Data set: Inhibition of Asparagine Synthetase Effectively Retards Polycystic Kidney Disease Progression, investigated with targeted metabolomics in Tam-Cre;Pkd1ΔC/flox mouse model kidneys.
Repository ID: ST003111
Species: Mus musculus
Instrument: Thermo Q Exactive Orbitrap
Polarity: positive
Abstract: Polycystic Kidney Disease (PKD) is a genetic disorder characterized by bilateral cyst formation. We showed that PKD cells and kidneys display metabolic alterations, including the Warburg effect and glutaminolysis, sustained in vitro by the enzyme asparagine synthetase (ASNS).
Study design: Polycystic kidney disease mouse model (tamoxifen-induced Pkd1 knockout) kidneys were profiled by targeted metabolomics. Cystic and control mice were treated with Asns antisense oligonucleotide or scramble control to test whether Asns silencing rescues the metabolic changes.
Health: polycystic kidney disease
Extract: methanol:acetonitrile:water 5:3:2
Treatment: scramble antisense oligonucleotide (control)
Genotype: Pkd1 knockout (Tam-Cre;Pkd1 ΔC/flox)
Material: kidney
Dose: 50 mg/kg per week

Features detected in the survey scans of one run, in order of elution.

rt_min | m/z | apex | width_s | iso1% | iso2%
2.10 | 690.563 | 8.9e4 | 8 | - | -
2.11 | 328.137 | 1.4e6 | 2 | 19 | -
2.11 | 91.054 | 1.1e6 | 1 | - | -
2.11 | 302.306 | 1.0e6 | 1 | 19 | -
2.11 | 76.075 | 7.8e5 | 1 | - | -
2.11 | 223.064 | 6.6e5 | 2 | - | -
2.11 | 811.669 | 5.7e5 | 13 | - | -
2.11 | 746.607 | 5.2e5 | 13 | 54 | -
2.11 | 757.557 | 4.5e5 | 12 | - | -
2.11 | 91.055 | 4.4e5 | 1 | - | -
2.11 | 212.237 | 3.2e5 | 1 | - | -
2.11 | 795.601 | 2.5e5 | 8 | - | -
2.11 | 151.112 | 2.3e5 | 2 | - | -
2.11 | 813.621 | 2.3e5 | 8 | - | -
2.11 | 815.701 | 2.1e5 | 13 | - | -
2.11 | 76.326 | 1.9e5 | 1 | - | -
2.11 | 432.238 | 1.9e5 | 2 | - | -
2.11 | 813.684 | 1.8e5 | 10 | - | -
2.11 | 466.223 | 1.7e5 | 1 | - | -
2.11 | 135.080 | 1.5e5 | 2 | - | -
2.11 | 221.074 | 1.4e5 | 1 | - | -
2.11 | 794.568 | 1.1e5 | 11 | - | -
2.11 | 742.574 | 1.1e5 | 6 | - | -
2.11 | 397.324 | 1.1e5 | 11 | - | -
2.11 | 420.257 | 9.5e4 | 4 | - | -
2.11 | 822.565 | 9.3e4 | 9 | - | -
2.11 | 574.278 | 9.1e4 | 4 | - | -
2.11 | 355.278 | 8.9e4 | 5 | - | -
2.11 | 283.263 | 6.4e4 | 7 | - | -
2.11 | 424.760 | 5.9e4 | 2 | - | -
2.11 | 169.122 | 5.5e4 | 5 | - | -
2.11 | 89.843 | 5.2e4 | 2 | - | -
2.11 | 701.559 | 1.6e6 | 14 | - | -
2.11 | 735.573 | 1.5e6 | 13 | 26 | 7
2.11 | 790.539 | 1.4e6 | 12 | 46 | -
2.11 | 830.570 | 1.0e6 | 11 | - | -
2.11 | 741.526 | 9.9e5 | 13 | - | -
2.11 | 766.574 | 9.8e5 | 12 | - | -
2.11 | 816.591 | 7.6e5 | 12 | - | -
2.11 | 472.342 | 7.4e5 | 2 | 40 | -
2.11 | 832.586 | 7.1e5 | 18 | - | -
2.11 | 769.558 | 4.6e5 | 14 | - | -
2.11 | 732.554 | 4.3e5 | 15 | - | -
2.11 | 279.093 | 3.8e5 | 1 | - | -
2.11 | 282.152 | 3.7e5 | 2 | - | -
2.11 | 855.573 | 3.6e5 | 6 | 42 | -
2.11 | 88.066 | 3.3e5 | 9 | - | -
2.11 | 109.065 | 1.4e5 | 1 | - | -
2.11 | 195.174 | 1.3e5 | 1 | - | -
2.11 | 707.542 | 1.1e5 | 14 | - | -
2.11 | 721.594 | 1.1e5 | 13 | - | -
2.11 | 87.401 | 1.1e5 | 14 | - | -
2.11 | 535.837 | 8.9e4 | 2 | - | -
2.11 | 358.277 | 8.1e4 | 2 | - | -
2.11 | 114.092 | 7.7e4 | 6 | - | -
2.11 | 81.731 | 6.1e4 | 11 | - | -
2.11 | 353.230 | 7.3e5 | 1 | 19 | -
2.11 | 295.227 | 6.7e5 | 1 | 21 | -
2.11 | 313.237 | 3.9e5 | 2 | - | -
2.11 | 303.174 | 2.3e5 | 2 | - | -
2.11 | 151.075 | 2.3e5 | 1 | - | -
2.11 | 744.556 | 2.1e5 | 15 | 59 | -
2.11 | 99.014 | 1.8e5 | 3 | - | -
2.11 | 177.164 | 1.7e5 | 1 | - | -
2.11 | 199.180 | 1.3e5 | 13 | - | -
2.11 | 300.326 | 1.3e5 | 1 | - | -
2.11 | 754.538 | 1.2e5 | 5 | - | -
2.11 | 436.766 | 1.2e5 | 15 | - | -
2.11 | 112.528 | 1.1e5 | 4 | - | -
2.11 | 779.578 | 1.0e5 | 5 | - | -
2.11 | 551.390 | 8.4e4 | 2 | - | -
2.11 | 167.143 | 6.5e4 | 1 | - | -
2.12 | 124.087 | 1.2e6 | 4 | - | -
2.12 | 206.067 | 8.0e5 | 2 | - | -
2.12 | 342.278 | 4.5e5 | 10 | - | -
2.12 | 812.617 | 3.1e5 | 15 | - | -
2.12 | 242.284 | 1.8e5 | 2 | - | -
2.12 | 689.559 | 1.8e5 | 10 | - | -
2.12 | 185.154 | 1.6e5 | 2 | - | -
2.12 | 165.091 | 1.3e5 | 1 | - | -
2.12 | 345.227 | 1.3e5 | 1 | - | -
2.12 | 153.127 | 1.2e5 | 2 | - | -
2.12 | 193.122 | 1.1e5 | 1 | - | -
2.12 | 344.316 | 9.9e4 | 1 | - | -
2.12 | 840.589 | 9.8e4 | 6 | - | -
2.12 | 152.995 | 6.8e4 | 7 | - | -
2.12 | 84.621 | 6.8e4 | 11 | - | -
2.12 | 573.032 | 1.8e5 | 1 | - | -
2.12 | 192.138 | 1.5e5 | 1 | - | -
2.12 | 181.122 | 8.5e4 | 1 | - | -
2.12 | 430.353 | 7.3e4 | 1 | - | -
2.13 | 140.082 | 9.5e5 | 3 | - | -
2.13 | 468.368 | 4.3e5 | 2 | 28 | -
2.13 | 778.575 | 1.6e5 | 11 | - | -
2.13 | 777.563 | 1.1e5 | 9 | - | -
2.13 | 241.180 | 1.1e5 | 3 | - | -
2.13 | 422.732 | 7.6e4 | 2 | 81 | -
2.13 | 681.997 | 6.6e4 | 2 | - | -
2.13 | 74.096 | 1.7e6 | 9 | - | -
2.13 | 834.601 | 1.6e6 | 14 | - | -
2.13 | 780.553 | 1.0e6 | 15 | - | -
2.13 | 764.558 | 9.6e5 | 10 | 44 | -
2.13 | 702.563 | 7.2e5 | 14 | - | -
2.13 | 790.574 | 6.3e5 | 14 | 47 | -
2.13 | 854.570 | 5.9e5 | 9 | - | -
2.13 | 89.619 | 4.9e5 | 22 | - | -
2.13 | 810.600 | 4.6e5 | 12 | - | -
2.13 | 84.398 | 4.0e5 | 14 | - | -
2.13 | 817.594 | 3.8e5 | 13 | - | -
2.13 | 88.066 | 3.8e5 | 4 | - | -
2.13 | 706.538 | 3.0e5 | 12 | - | -
2.13 | 300.290 | 2.8e5 | 1 | - | -
2.13 | 550.387 | 2.8e5 | 3 | - | -
2.13 | 89.731 | 2.3e5 | 19 | - | -
2.13 | 87.177 | 2.2e5 | 1 | - | -
2.13 | 348.326 | 1.9e5 | 1 | - | -
2.13 | 745.594 | 1.7e5 | 10 | - | -
2.13 | 342.780 | 1.6e5 | 11 | - | -
2.13 | 88.178 | 1.6e5 | 13 | - | -
2.13 | 717.526 | 1.6e5 | 14 | - | -
2.13 | 81.619 | 1.6e5 | 14 | - | -
2.13 | 112.520 | 1.4e5 | 4 | - | -
2.13 | 288.641 | 1.4e5 | 3 | - | -
2.13 | 858.602 | 1.4e5 | 11 | - | -
2.13 | 82.281 | 1.1e5 | 13 | - | -
2.13 | 513.322 | 1.1e5 | 1 | - | -
2.13 | 550.278 | 1.0e5 | 3 | - | -
2.13 | 548.371 | 1.0e5 | 2 | - | -
2.13 | 484.385 | 1.0e5 | 4 | - | -
2.13 | 797.589 | 1.0e5 | 11 | - | -
2.13 | 758.615 | 9.2e4 | 13 | - | -
2.13 | 778.538 | 8.8e4 | 4 | - | -
2.13 | 351.785 | 8.2e4 | 6 | - | -
2.13 | 797.625 | 8.2e4 | 4 | - | -
2.13 | 878.570 | 8.0e4 | 9 | - | -
2.13 | 77.952 | 7.5e4 | 7 | - | -
2.13 | 89.843 | 6.4e4 | 3 | - | -
2.13 | 92.734 | 6.4e4 | 9 | - | -
2.13 | 795.573 | 6.2e4 | 3 | - | -
2.13 | 91.068 | 6.2e4 | 5 | - | -
2.13 | 383.243 | 5.6e4 | 2 | - | -
2.13 | 426.218 | 5.3e4 | 4 | - | -
2.13 | 87.838 | 5.1e4 | 8 | - | -
2.14 | 386.326 | 5.3e5 | 2 | 23 | -
2.14 | 558.421 | 1.2e5 | 1 | - | -
2.14 | 334.310 | 1.1e5 | 1 | - | -
2.14 | 322.259 | 8.6e4 | 1 | - | -
2.14 | 748.612 | 8.4e4 | 12 | - | -
2.14 | 162.076 | 8.4e4 | 8 | - | -
2.14 | 225.149 | 8.1e4 | 1 | - | -
2.14 | 397.333 | 6.2e4 | 3 | - | -
2.14 | 299.183 | 6.4e5 | 1 | 14 | -
2.14 | 178.123 | 5.9e5 | 1 | - | -
2.14 | 329.005 | 3.9e5 | 1 | - | -
2.14 | 327.008 | 3.8e5 | 1 | - | -
2.14 | 474.358 | 3.6e5 | 2 | 32 | -
2.14 | 311.185 | 3.5e5 | 2 | - | -
2.14 | 294.228 | 3.4e5 | 1 | - | -
2.14 | 277.201 | 3.2e5 | 2 | - | -
2.14 | 266.284 | 1.6e5 | 3 | - | -
2.14 | 308.241 | 1.3e5 | 1 | - | -
2.14 | 451.320 | 1.2e5 | 1 | - | -
2.14 | 106.086 | 1.0e5 | 1 | - | -
2.14 | 331.002 | 9.2e4 | 1 | - | -
2.14 | 440.358 | 8.7e4 | 2 | - | -
2.14 | 396.332 | 5.8e4 | 2 | - | -
2.14 | 839.636 | 5.7e4 | 2 | - | -
2.15 | 198.185 | 6.0e5 | 2 | 13 | -
2.15 | 171.138 | 3.6e5 | 2 | - | -
2.15 | 87.055 | 1.9e5 | 7 | - | -
2.15 | 225.196 | 1.7e5 | 2 | - | -
2.15 | 90.055 | 8.5e4 | 11 | - | -
2.15 | 141.085 | 8.1e4 | 2 | - | -
2.15 | 194.154 | 5.4e5 | 2 | 16 | -
2.15 | 102.092 | 1.4e5 | 11 | - | -
2.15 | 181.108 | 9.7e4 | 5 | - | -
2.16 | 387.193 | 6.1e5 | 1 | - | -
2.16 | 393.286 | 4.8e5 | 1 | 22 | -
2.16 | 376.259 | 3.6e5 | 1 | - | -
2.16 | 594.377 | 2.3e5 | 3 | 38 | -
2.16 | 398.241 | 2.0e5 | 1 | - | -
2.16 | 384.322 | 1.2e5 | 2 | - | -
2.16 | 421.317 | 1.1e5 | 1 | - | -
2.16 | 406.338 | 8.6e4 | 5 | - | -
2.16 | 442.338 | 7.7e4 | 1 | - | -
2.16 | 706.592 | 5.8e4 | 3 | - | -
2.16 | 110.071 | 1.1e6 | 5 | - | -
2.16 | 101.071 | 8.7e5 | 7 | - | -
2.16 | 101.035 | 6.3e5 | 2 | - | -
2.16 | 115.050 | 4.5e5 | 2 | - | -
2.16 | 125.071 | 1.5e5 | 2 | - | -
2.16 | 256.300 | 1.4e5 | 4 | - | -
2.16 | 284.295 | 8.7e4 | 2 | - | -
2.16 | 272.295 | 8.1e4 | 2 | - | -
2.16 | 128.082 | 8.0e4 | 7 | - | -
2.16 | 700.427 | 7.8e4 | 2 | - | -
2.16 | 594.321 | 7.7e4 | 2 | - | -
2.16 | 77.999 | 6.9e4 | 8 | - | -
2.16 | 254.284 | 6.2e4 | 2 | - | -
2.16 | 432.238 | 1.1e6 | 1 | 23 | -
2.16 | 458.254 | 4.2e5 | 1 | - | -
2.16 | 177.055 | 4.1e5 | 1 | - | -
2.16 | 437.193 | 3.6e5 | 1 | 29 | -
2.16 | 494.254 | 3.5e5 | 1 | 24 | -
2.16 | 460.269 | 3.0e5 | 1 | 35 | -
2.16 | 103.087 | 2.5e5 | 1 | - | -
2.16 | 149.023 | 2.5e5 | 1 | - | -
2.16 | 88.076 | 2.0e5 | 48 | - | -
2.16 | 223.096 | 1.9e5 | 1 | - | -
2.16 | 330.337 | 1.8e5 | 2 | - | -
2.16 | 151.112 | 1.7e5 | 2 | - | -
2.16 | 99.014 | 1.2e5 | 4 | - | -
2.16 | 659.481 | 9.7e4 | 4 | - | -
2.16 | 235.133 | 8.8e4 | 2 | - | -
2.16 | 405.239 | 6.6e4 | 7 | - | -
2.17 | 295.190 | 1.7e5 | 1 | - | -
2.17 | 177.127 | 1.6e5 | 1 | - | -
2.17 | 271.188 | 1.3e5 | 1 | - | -
2.17 | 794.063 | 7.2e4 | 4 | - | -
2.17 | 211.169 | 6.2e4 | 2 | - | -
2.17 | 135.081 | 6.0e4 | 2 | - | -
2.17 | 524.277 | 5.9e4 | 2 | - | -
2.17 | 412.342 | 2.6e5 | 2 | 34 | 27
2.17 | 249.206 | 1.4e5 | 1 | - | -
2.17 | 297.242 | 9.2e4 | 23 | - | -
2.17 | 255.196 | 8.0e4 | 1 | - | -
2.17 | 580.342 | 6.3e4 | 1 | - | -
2.18 | 227.201 | 9.1e4 | 2 | - | -
2.18 | 298.347 | 4.4e5 | 2 | 21 | -
2.18 | 172.170 | 2.5e5 | 2 | - | -
2.18 | 318.315 | 1.5e5 | 2 | - | -
2.18 | 362.236 | 1.2e5 | 2 | - | -
2.19 | 455.385 | 1.8e5 | 1 | - | -
2.19 | 317.189 | 1.1e5 | 2 | - | -
2.19 | 586.452 | 8.1e4 | 2 | - | -
2.19 | 366.292 | 7.4e4 | 7 | - | -
2.19 | 286.310 | 3.0e5 | 3 | - | -
2.19 | 263.081 | 1.1e5 | 1 | - | -
2.19 | 201.185 | 1.0e5 | 2 | - | -
2.19 | 666.435 | 9.8e4 | 2 | - | -
2.19 | 616.463 | 9.6e4 | 2 | - | -
2.19 | 454.374 | 8.8e4 | 3 | - | -
2.19 | 498.400 | 8.2e4 | 5 | - | -
2.19 | 542.426 | 6.9e4 | 5 | - | -
2.19 | 373.295 | 6.5e4 | 1 | - | -
2.19 | 448.290 | 6.0e4 | 4 | - | -
2.19 | 690.435 | 5.8e4 | 2 | - | -
2.19 | 213.142 | 5.2e4 | 3 | - | -
2.20 | 99.055 | 9.7e5 | 2 | - | -
2.20 | 297.076 | 1.3e5 | 1 | - | -
2.20 | 319.058 | 8.7e4 | 1 | - | -
2.20 | 153.127 | 7.8e4 | 4 | - | -
2.20 | 201.127 | 6.7e4 | 1 | - | -
2.20 | 101.107 | 6.0e4 | 4 | - | -
2.20 | 156.077 | 6.0e4 | 7 | - | -
2.20 | 71.060 | 5.2e4 | 1 | - | -
2.20 | 188.093 | 5.1e4 | 4 | - | -
2.20 | 281.295 | 1.7e5 | 3 | - | -
2.20 | 637.469 | 8.7e4 | 6 | 87 | -
2.20 | 349.295 | 5.2e4 | 2 | - | -
2.21 | 284.168 | 4.1e5 | 2 | 18 | -
2.21 | 410.348 | 6.6e4 | 3 | - | -
2.21 | 371.327 | 1.1e6 | 2 | 24 | -
2.21 | 256.227 | 1.1e5 | 2 | - | -
2.21 | 390.337 | 9.6e4 | 3 | - | -
2.21 | 588.432 | 5.1e4 | 1 | - | -
2.22 | 444.368 | 7.7e5 | 2 | 28 | -
2.22 | 212.201 | 2.7e5 | 1 | - | -
2.22 | 112.519 | 7.2e4 | 3 | - | -
2.22 | 268.264 | 5.5e4 | 2 | - | -
2.22 | 140.082 | 1.3e6 | 5 | - | -
2.22 | 242.284 | 9.4e5 | 3 | 15 | -
2.22 | 167.129 | 1.2e5 | 8 | - | -
2.22 | 496.384 | 6.1e4 | 3 | - | -
2.22 | 544.406 | 5.9e4 | 2 | - | -
2.22 | 540.411 | 5.6e4 | 1 | - | -
2.22 | 183.174 | 5.3e4 | 7 | - | -
2.23 | 191.143 | 3.1e5 | 1 | - | -
2.23 | 500.379 | 9.3e4 | 1 | - | -
2.23 | 100.086 | 9.2e4 | 3 | - | -
2.23 | 452.358 | 7.9e4 | 2 | - | -
2.23 | 859.605 | 6.3e4 | 11 | - | -
2.23 | 795.574 | 5.7e4 | 3 | - | -
2.23 | 367.332 | 1.1e5 | 1 | - | -
2.23 | 152.118 | 6.5e4 | 5 | - | -
2.23 | 192.124 | 6.3e4 | 3 | - | -
2.23 | 179.129 | 5.4e4 | 2 | - | -
2.24 | 456.353 | 1.2e5 | 2 | - | -
2.24 | 90.008 | 8.8e4 | 6 | - | -
2.24 | 414.229 | 7.7e4 | 2 | - | -
2.24 | 310.256 | 6.0e4 | 1 | - | -
2.24 | 408.332 | 5.5e4 | 4 | - | -
2.24 | 75.100 | 5.2e4 | 3 | - | -
2.24 | 219.095 | 7.3e5 | 1 | - | -
2.24 | 412.327 | 1.5e5 | 1 | - | -
2.24 | 223.064 | 1.0e5 | 1 | - | -
2.24 | 212.616 | 8.8e4 | 1 | - | -
2.24 | 178.109 | 7.0e4 | 6 | - | -
2.24 | 114.066 | 5.6e4 | 11 | - | -
2.25 | 402.358 | 6.1e5 | 3 | 25 | -
2.25 | 615.455 | 1.3e5 | 2 | 68 | -
2.25 | 307.248 | 8.0e4 | 2 | - | -
2.25 | 329.230 | 7.7e4 | 1 | - | -
2.25 | 368.301 | 7.0e4 | 2 | - | -
2.25 | 324.274 | 6.6e4 | 1 | - | -
2.25 | 620.393 | 5.7e4 | 6 | - | -
2.25 | 169.145 | 5.3e4 | 4 | - | -
2.25 | 772.528 | 9.8e5 | 11 | 51 | 15
2.25 | 788.523 | 9.8e5 | 7 | 54 | -
2.25 | 476.373 | 2.9e5 | 2 | 32 | -
2.25 | 205.017 | 1.8e5 | 22 | - | -
2.25 | 408.293 | 1.6e5 | 2 | - | -
2.25 | 366.337 | 1.6e5 | 3 | - | -
2.25 | 85.171 | 1.4e5 | 11 | - | -
2.25 | 674.505 | 8.5e4 | 2 | - | -
2.25 | 83.083 | 8.3e4 | 2 | - | -
2.25 | 319.227 | 7.6e4 | 1 | - | -
2.25 | 180.990 | 5.7e4 | 10 | - | -
2.25 | 774.601 | 5.4e4 | 2 | - | -
2.25 | 299.258 | 2.4e5 | 2 | - | -
2.25 | 290.610 | 2.1e5 | 2 | - | -
2.25 | 397.724 | 1.6e5 | 4 | - | -
2.25 | 281.247 | 1.5e5 | 1 | - | -
2.25 | 548.275 | 1.2e5 | 1 | - | -
2.25 | 422.733 | 1.1e5 | 2 | - | -
2.25 | 444.764 | 8.9e4 | 5 | - | -
2.25 | 413.727 | 8.0e4 | 6 | - | -
2.25 | 285.204 | 6.7e4 | 2 | - | -
2.26 | 193.122 | 5.9e5 | 1 | 16 | -
2.26 | 430.748 | 3.7e5 | 9 | 17 | -
2.26 | 322.184 | 3.3e5 | 1 | - | -
2.26 | 410.732 | 2.6e5 | 2 | 41 | -
2.26 | 470.384 | 2.1e5 | 3 | 40 | -
2.26 | 421.725 | 9.4e4 | 5 | - | -
2.26 | 420.764 | 8.8e4 | 6 | - | -
2.26 | 424.363 | 7.3e4 | 2 | - | -
2.26 | 794.062 | 7.1e4 | 4 | - | -
2.26 | 399.348 | 6.9e4 | 3 | - | -
2.26 | 593.944 | 5.6e4 | 4 | - | -
2.26 | 268.300 | 1.3e6 | 4 | 24 | -
2.26 | 274.184 | 5.6e5 | 2 | 20 | -
2.26 | 130.533 | 3.3e5 | 19 | - | -
2.26 | 91.054 | 2.5e5 | 2 | - | -
2.26 | 99.512 | 2.1e5 | 7 | - | -
2.26 | 466.329 | 1.7e5 | 5 | 31 | -
2.26 | 776.560 | 1.7e5 | 20 | - | -
2.26 | 209.154 | 1.3e5 | 3 | - | -
2.26 | 149.060 | 9.0e4 | 1 | - | -
2.26 | 86.060 | 8.7e4 | 13 | - | -
2.26 | 162.090 | 7.3e4 | 9 | - | -
2.26 | 188.093 | 6.8e4 | 2 | - | -
2.26 | 85.283 | 6.1e4 | 9 | - | -
2.26 | 718.535 | 5.4e4 | 6 | - | -
2.26 | 207.124 | 5.4e4 | 5 | - | -
2.26 | 91.055 | 5.2e4 | 2 | - | -
2.26 | 339.345 | 5.2e4 | 2 | - | -
2.27 | 182.009 | 7.1e5 | 2 | - | -
2.27 | 83.083 | 1.5e5 | 3 | - | -
2.27 | 595.920 | 6.9e4 | 3 | - | -
2.27 | 240.269 | 5.5e4 | 2 | - | -
2.27 | 244.227 | 5.4e5 | 1 | - | -
2.27 | 112.087 | 3.5e5 | 4 | - | -
2.27 | 206.096 | 3.3e5 | 1 | - | -
2.27 | 84.064 | 2.3e5 | 2 | - | -
2.27 | 129.066 | 1.6e5 | 2 | - | -
2.27 | 638.403 | 8.6e4 | 4 | - | -
2.27 | 199.169 | 8.0e4 | 5 | - | -
2.27 | 205.159 | 7.5e4 | 4 | - | -
2.27 | 512.416 | 6.8e4 | 5 | - | -
2.27 | 515.366 | 6.1e4 | 1 | - | -
2.27 | 68.049 | 5.6e4 | 7 | - | -
2.28 | 97.076 | 5.9e5 | 1 | - | -
2.28 | 95.061 | 4.9e5 | 1 | - | -
2.28 | 122.071 | 4.1e5 | 2 | - | -
2.28 | 111.092 | 3.8e5 | 2 | - | -
2.28 | 98.071 | 2.8e5 | 2 | - | -
2.28 | 100.040 | 2.7e5 | 2 | - | -
2.28 | 174.128 | 2.4e5 | 104 | - | -
2.28 | 136.087 | 2.3e5 | 4 | - | -
2.28 | 96.068 | 2.2e5 | 4 | - | -
2.28 | 125.071 | 2.2e5 | 2 | - | -
2.28 | 96.056 | 2.0e5 | 4 | - | -
2.28 | 72.044 | 1.9e5 | 2 | - | -
2.28 | 117.066 | 1.8e5 | 5 | - | -
2.28 | 135.079 | 1.4e5 | 4 | - | -
2.28 | 121.064 | 1.4e5 | 5 | - | -
2.28 | 138.066 | 1.3e5 | 2 | - | -
2.28 | 493.353 | 9.6e4 | 1 | 75 | -
2.28 | 101.108 | 9.0e4 | 3 | - | -
2.28 | 281.165 | 8.3e4 | 1 | - | -
2.28 | 468.389 | 7.7e4 | 8 | - | -
2.28 | 327.214 | 7.6e4 | 6 | - | -
2.28 | 141.066 | 7.6e4 | 8 | - | -
2.28 | 163.991 | 7.6e4 | 14 | - | -
2.28 | 84.056 | 7.5e4 | 10 | - | -
2.28 | 71.060 | 7.1e4 | 5 | - | -
2.28 | 118.050 | 6.5e4 | 11 | - | -
2.28 | 164.101 | 6.3e4 | 3 | - | -
2.28 | 180.096 | 5.2e4 | 2 | - | -
2.28 | 202.078 | 9.8e5 | 13 | - | -
